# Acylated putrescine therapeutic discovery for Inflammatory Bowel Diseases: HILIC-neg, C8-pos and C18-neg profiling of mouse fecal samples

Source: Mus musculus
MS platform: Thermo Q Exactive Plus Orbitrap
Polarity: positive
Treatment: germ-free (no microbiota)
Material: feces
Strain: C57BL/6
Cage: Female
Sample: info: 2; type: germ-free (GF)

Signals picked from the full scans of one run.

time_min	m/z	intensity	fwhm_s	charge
8.58	694.762	4.1e5	4	2
8.58	595.512	3.7e5	4	-
8.58	695.013	3.2e5	3	-
8.58	842.623	3.7e5	9	-
8.58	586.518	3.2e5	7	-
8.59	636.476	5.3e5	8	-
8.59	842.289	5.0e5	7	-
8.59	684.006	3.8e5	6	-
8.59	636.225	9.4e5	7	-
8.59	746.569	7.8e5	4	1
8.60	537.535	7.7e5	4	1
8.61	841.954	3.6e5	7	-
8.61	827.279	4.3e5	6	3
8.62	624.968	5.8e5	7	-
8.62	568.566	5.1e5	3	1
8.63	625.219	6.8e5	8	2
8.63	812.604	3.6e5	5	1
8.63	614.714	3.0e5	7	-
8.64	279.232	6.9e5	11	1
8.64	672.498	3.2e5	5	-
8.64	613.961	4.6e5	9	2
8.64	827.947	4.1e5	8	-
8.64	683.755	3.5e5	7	2
8.65	625.480	6.3e5	4	1
8.65	672.749	4.8e5	6	2
8.65	561.488	1.1e6	4	1
8.65	578.514	9.9e5	4	1
8.65	502.316	8.6e5	2	-
8.65	409.383	7.0e5	6	1
8.65	485.290	5.7e5	1	-
8.65	874.554	4.7e5	4	-
8.65	754.634	4.2e5	4	1
8.65	620.525	4.0e5	5	1
8.65	543.477	3.5e5	4	1
8.65	583.471	3.3e5	5	1
8.65	381.297	3.3e5	7	-
8.65	614.212	6.4e5	8	-
8.65	673.000	3.8e5	6	-
8.66	743.542	5.6e5	4	1
8.67	661.742	4.8e5	10	2
8.67	742.538	1.1e6	5	-
8.67	812.938	6.3e5	9	3
8.67	603.458	6.0e5	8	-
8.67	766.538	5.1e5	4	1
8.68	756.551	1.6e6	3	1
8.68	812.624	1.1e6	3	1
8.68	880.591	3.8e5	4	-
8.68	650.485	3.7e5	9	2
8.68	661.993	3.8e5	8	-
8.69	798.263	1.2e6	7	-
8.69	798.932	4.3e5	8	-
8.69	603.707	4.2e5	7	-
8.69	790.640	9.0e5	3	1
8.70	625.470	3.3e5	2	-
8.70	798.597	8.6e5	9	-
8.70	603.206	9.3e5	8	-
8.70	797.928	8.1e5	8	-
8.70	904.591	7.8e5	4	1
8.70	602.955	6.9e5	9	-
8.70	627.534	5.1e5	4	1
8.70	650.736	5.0e5	8	-
8.71	650.553	3.0e5	5	-
8.72	311.257	7.7e5	5	1
8.72	846.960	4.4e5	6	-
8.72	803.564	3.2e5	4	-
8.72	383.367	1.7e6	5	-
8.72	573.487	1.0e6	5	1
8.72	599.407	5.0e5	5	1
8.72	624.546	4.8e5	6	-
8.72	861.637	3.6e5	7	-
8.73	639.729	6.2e5	7	2
8.73	631.456	3.6e5	6	-
8.74	731.605	1.5e6	4	1
8.74	564.535	5.8e5	4	-
8.74	639.980	4.5e5	7	-
8.74	687.259	3.2e5	7	2
8.74	384.370	5.7e5	5	1
8.74	651.237	3.0e5	8	-
8.74	772.585	1.2e6	4	1
8.74	502.316	1.1e6	1	1
8.74	485.290	6.8e5	1	1
8.74	523.472	6.8e5	5	1
8.74	591.440	3.4e5	5	1
8.75	591.498	1.1e6	5	1
8.75	572.525	6.1e5	4	1
8.75	832.285	4.2e5	6	3
8.75	583.451	1.8e6	4	1
8.75	552.432	1.2e6	4	-
8.75	553.438	8.1e5	4	1
8.75	628.723	7.0e5	8	-
8.75	285.242	4.0e5	5	1
8.75	628.472	3.9e5	6	-
8.75	790.575	3.4e5	4	1
8.76	748.527	8.1e5	3	1
8.76	551.424	7.3e5	6	-
8.77	831.951	3.8e5	7	-
8.77	629.224	3.1e5	5	-
8.77	628.973	3.9e5	9	-
8.78	676.252	3.9e5	7	-
8.78	796.585	3.8e5	4	1
8.78	817.276	6.3e5	9	3
8.78	617.966	5.9e5	7	-
8.78	696.555	4.3e5	4	1
8.78	703.469	4.0e5	3	1
8.79	617.716	7.3e5	7	-
8.79	664.995	3.8e5	8	-
8.80	601.479	1.7e6	3	1
8.81	596.524	1.6e6	4	-
8.81	665.532	7.1e5	3	1
8.81	850.555	4.0e5	2	1
8.81	653.990	3.5e5	8	-
8.82	788.555	3.5e5	2	1
8.82	718.537	7.7e5	4	1
8.82	679.469	6.4e5	3	1
8.82	617.466	6.4e5	6	-
8.82	597.528	6.4e5	4	-
8.82	654.488	4.9e5	5	-
8.82	618.217	4.2e5	7	-
8.82	665.246	3.7e5	5	-
8.82	818.278	3.5e5	6	-
8.83	742.574	1.6e6	4	1
8.83	672.555	1.3e6	3	1
8.83	817.944	6.8e5	10	-
8.83	851.634	4.2e5	6	-
8.84	744.588	7.0e5	4	1
8.84	700.527	4.2e5	5	-
8.84	679.755	3.9e5	6	-
8.85	678.545	1.1e6	5	-
8.85	811.604	9.6e5	6	-
8.85	701.464	9.3e5	4	-
8.85	639.551	5.8e5	7	1
8.85	692.905	5.0e5	3	-
8.85	639.539	4.3e5	7	-
8.85	642.980	3.7e5	6	-
8.85	263.237	3.5e5	4	-
8.85	683.502	5.0e5	8	-
8.85	769.453	4.6e5	5	1
8.85	690.509	3.2e5	4	-
8.86	716.616	4.5e5	4	-
8.86	810.600	1.8e6	6	-
8.86	692.403	6.7e5	4	-
8.86	707.481	5.3e5	5	1
8.86	690.605	4.9e5	5	1
8.86	851.298	3.1e5	5	-
8.86	866.643	3.0e5	4	-
8.86	635.499	8.5e5	3	-
8.86	537.489	5.8e5	4	1
8.86	654.237	5.6e5	2	2
8.86	566.552	5.4e5	3	1
8.86	690.763	5.3e5	3	-
8.86	643.229	5.2e5	4	2
8.86	679.550	5.1e5	4	-
8.86	836.621	4.9e5	7	-
8.86	702.468	4.6e5	4	-
8.86	601.510	4.6e5	3	-
8.86	809.600	4.5e5	3	-
8.86	669.002	3.4e5	5	-
8.86	752.553	3.1e5	4	-
8.86	679.502	3.0e5	4	2
8.87	632.227	7.1e5	7	2
8.87	812.605	3.7e5	5	-
8.87	335.257	5.0e5	4	-
8.87	660.577	3.5e5	6	1
8.87	851.968	3.1e5	7	-
8.88	619.521	1.3e6	4	-
8.88	366.139	1.2e6	5	1
8.88	502.315	6.1e5	3	-
8.88	692.560	5.7e5	4	-
8.88	631.975	6.1e5	3	-
8.88	774.541	3.7e5	3	1
8.89	339.289	1.0e6	4	1
8.89	550.490	7.4e5	3	-
8.89	285.242	6.2e5	4	1
8.89	772.627	5.7e5	4	1
8.89	568.502	3.1e5	4	-
8.89	842.672	9.0e5	3	1
8.89	837.293	4.5e5	6	-
8.89	727.288	3.5e5	1	-
8.90	311.258	8.3e5	4	-
8.90	748.584	3.6e5	4	-
8.90	643.483	3.4e5	6	-
8.90	423.399	3.4e5	4	-
8.90	549.487	1.6e6	4	-
8.90	567.499	6.4e5	4	-
8.91	836.956	4.6e5	7	-
8.91	794.608	4.1e5	7	-
8.91	805.358	3.9e5	3	1
8.91	733.620	3.2e5	3	1
8.91	885.657	3.2e5	2	-
8.91	705.411	7.6e5	3	2
8.91	684.555	7.0e5	3	1
8.91	864.654	6.5e5	3	1
8.91	605.454	5.9e5	4	1
8.92	791.343	1.8e6	3	1
8.92	835.603	8.9e5	4	-
8.92	798.602	3.2e5	6	1
8.92	385.383	4.9e5	6	-
8.93	796.299	4.7e5	4	-
8.93	689.510	4.5e5	5	-
8.93	610.184	1.9e6	4	1
8.93	834.600	1.5e6	4	-
8.93	690.514	3.4e5	5	-
8.94	792.590	6.5e5	4	1
8.94	792.553	5.8e5	4	1
8.95	601.423	9.1e5	6	1
8.95	613.423	5.6e5	5	1
8.96	750.543	9.9e5	4	1
8.96	668.751	5.1e5	3	-
8.96	523.509	3.6e5	5	1
8.96	540.535	6.0e5	5	1
8.96	361.327	3.4e5	5	-
8.97	545.492	3.1e5	4	1
8.97	563.504	9.4e5	4	1
8.97	876.571	4.7e5	3	1
8.97	577.481	3.8e5	3	1
8.97	306.277	3.1e5	4	1
8.98	580.530	4.9e5	4	1
8.98	408.309	3.9e5	6	1
8.98	726.543	3.7e5	5	-
8.98	360.324	1.4e6	5	-
8.98	718.574	7.4e5	4	-
8.98	572.525	3.8e5	5	1
8.98	412.778	3.0e5	3	2
8.99	832.582	9.7e5	3	1
8.99	657.742	3.1e5	9	-
9.00	769.556	1.6e6	4	1
9.00	646.988	3.8e5	8	-
9.00	719.576	3.4e5	4	-
9.00	568.567	4.0e5	5	1
9.01	720.590	5.3e5	4	-
9.01	633.472	5.2e5	7	-
9.02	856.304	5.0e5	4	-
9.03	646.738	7.3e5	2	-
9.03	661.499	3.6e5	9	-
9.03	667.607	3.2e5	3	-
9.03	662.564	4.9e5	3	-
9.03	646.488	3.7e5	5	-
9.04	339.289	1.5e6	5	1
9.04	311.257	1.3e6	3	1
9.04	677.466	1.1e6	4	1
9.04	263.237	8.5e5	3	1
9.04	774.600	8.5e5	5	1
9.04	668.561	5.7e5	4	1
9.04	745.451	5.5e5	4	1
9.04	611.502	4.7e5	2	-
9.04	566.552	4.4e5	3	1
9.04	836.614	4.0e5	8	1
9.04	691.482	3.0e5	4	-
9.04	651.567	1.9e6	5	1
9.04	654.546	9.3e5	4	1
9.04	686.562	5.3e5	4	-
9.04	930.849	4.6e5	3	-
9.04	659.502	3.6e5	7	-
9.05	983.874	1.1e6	4	1
9.05	683.483	6.2e5	4	1
9.05	647.238	3.2e5	7	-
9.05	366.139	7.3e5	4	-
9.05	666.600	4.9e5	6	-
9.05	692.617	4.2e5	5	-
9.06	502.315	6.5e5	2	-
9.06	595.522	4.4e5	3	-
9.06	931.851	3.8e5	3	-
9.07	699.412	5.2e5	3	2
9.07	615.535	3.3e5	2	-
9.08	565.566	1.4e6	4	1
9.08	790.558	5.5e5	6	1
9.08	672.252	3.3e5	5	-
9.08	698.570	3.8e5	4	1
9.09	710.571	7.2e5	3	1
9.09	660.997	3.2e5	2	-
9.11	715.525	4.7e5	3	1
9.11	598.540	1.3e6	4	1
9.11	603.495	9.3e5	2	1
9.11	360.323	9.0e5	4	-
9.11	399.398	6.8e5	5	1
9.11	661.246	4.6e5	5	-
9.11	592.447	3.4e5	4	-
9.11	553.458	1.0e6	2	1
9.12	562.519	1.9e6	3	1
9.12	667.517	5.5e5	3	-
9.12	419.351	4.2e5	3	1
9.12	475.414	1.3e6	3	1
9.13	746.604	1.2e6	5	1
9.13	770.567	7.3e5	4	1
9.13	531.476	3.1e5	3	1
9.14	674.570	9.5e5	3	1
9.14	685.517	4.3e5	6	-
9.14	578.529	3.9e5	7	-
9.14	485.289	3.0e5	4	-
9.14	772.471	3.0e5	5	-
9.15	752.558	9.2e5	3	1
9.15	656.616	7.5e5	4	1
9.15	681.563	4.7e5	4	-
9.15	676.009	3.0e5	1	-
9.15	694.577	5.4e5	4	-
9.15	794.605	3.2e5	3	1
9.15	726.487	3.0e5	5	-
9.16	607.391	5.5e5	3	-
9.16	653.579	4.0e5	4	-
9.16	718.632	3.9e5	4	1
9.16	714.587	3.7e5	3	-
9.16	675.758	3.6e5	3	-
9.17	678.584	9.3e5	5	-
9.17	709.497	5.7e5	5	1
9.17	692.618	5.1e5	4	1
9.17	637.487	4.9e5	3	-
9.17	717.497	4.2e5	4	-
9.17	608.392	4.1e5	2	-
9.17	675.507	3.2e5	2	-
9.17	715.588	3.1e5	1	-
9.17	703.482	1.2e6	5	1
9.17	674.438	4.1e5	3	2
9.18	644.520	1.1e6	6	-
9.18	771.470	5.7e5	4	-
9.18	683.490	8.0e5	4	-
9.18	736.541	5.1e5	3	-
9.18	687.015	4.9e5	1	-
9.18	263.236	4.2e5	3	-
9.18	327.077	4.2e5	3	-
9.18	439.355	3.1e5	2	-
9.19	677.581	1.9e6	5	-
9.19	800.615	5.6e5	3	1
9.19	708.509	4.8e5	4	-
9.19	737.546	4.1e5	4	-
9.19	502.316	1.3e6	2	1
9.19	682.632	7.0e5	4	-
9.19	485.289	6.8e5	2	-
9.19	836.616	3.4e5	4	-
9.19	1000.787	3.3e5	4	1
9.19	776.558	6.3e5	3	1
9.20	759.636	7.6e5	3	1
9.20	713.608	3.1e5	3	-
9.20	676.008	4.5e5	2	-
9.21	685.434	1.4e6	7	1
9.21	866.668	1.3e6	5	1
9.21	569.514	1.0e6	3	1
9.21	683.636	3.0e5	3	-
9.22	676.549	4.7e5	3	-
9.23	691.527	6.1e5	5	-
9.23	674.514	5.9e5	4	1
9.23	607.470	5.1e5	5	1
9.23	770.604	3.1e5	5	1
9.24	728.558	7.1e5	5	1
9.24	803.679	5.2e5	4	1
9.24	502.316	5.4e5	1	-
9.24	688.607	3.8e5	6	1
9.25	802.676	8.9e5	4	-
9.25	693.562	8.6e5	4	-
9.26	824.657	1.4e6	3	1
9.26	746.569	1.2e6	5	1
9.26	794.605	3.7e5	4	1
9.27	810.598	8.6e5	3	1
9.27	694.564	4.2e5	3	1
9.27	752.558	1.4e6	5	1
9.27	706.420	7.5e5	3	2
9.27	366.139	4.3e5	8	1
9.29	360.323	1.2e6	5	1
9.29	838.631	7.0e5	4	1
9.29	668.654	4.2e5	4	1
9.29	761.606	3.5e5	3	-
9.29	676.586	4.7e5	5	-
9.31	649.516	4.4e5	3	1
9.31	627.533	3.3e5	4	-
9.32	644.560	8.5e5	3	1
9.32	656.617	8.4e5	3	1
9.32	685.497	5.5e5	4	1
9.32	668.618	4.2e5	5	-
9.32	891.336	3.9e5	3	1
9.32	670.577	3.1e5	4	1
9.33	1006.739	8.7e5	3	1
9.33	817.612	6.5e5	3	1
9.33	656.562	5.3e5	4	-
9.33	932.863	4.7e5	5	1
9.33	874.309	4.6e5	3	1
9.33	613.517	3.0e5	3	-
9.33	653.582	1.0e6	5	1
9.33	679.481	7.3e5	3	-
9.33	747.468	3.7e5	4	1
9.34	686.571	1.6e6	4	1
9.34	670.634	4.2e5	4	1
9.34	692.530	3.2e5	7	-
9.34	785.652	3.9e5	4	-
9.34	800.659	3.7e5	3	1
9.35	411.398	4.5e5	4	1
9.35	691.526	6.7e5	7	-
9.35	702.565	3.5e5	3	1
9.36	854.668	1.4e6	5	-
9.36	712.586	8.8e5	4	1
9.36	814.631	7.6e5	6	1
9.36	428.425	5.6e5	4	-
9.36	618.540	3.9e5	2	-
9.37	545.508	6.3e5	3	1
9.37	811.668	7.8e5	5	1
9.37	855.672	6.5e5	5	1
9.37	682.633	5.6e5	5	-
9.37	717.541	5.4e5	3	1
9.37	683.597	3.9e5	6	1
9.38	652.551	1.4e6	3	1
9.38	655.526	1.1e6	4	1
9.38	598.559	6.8e5	3	1
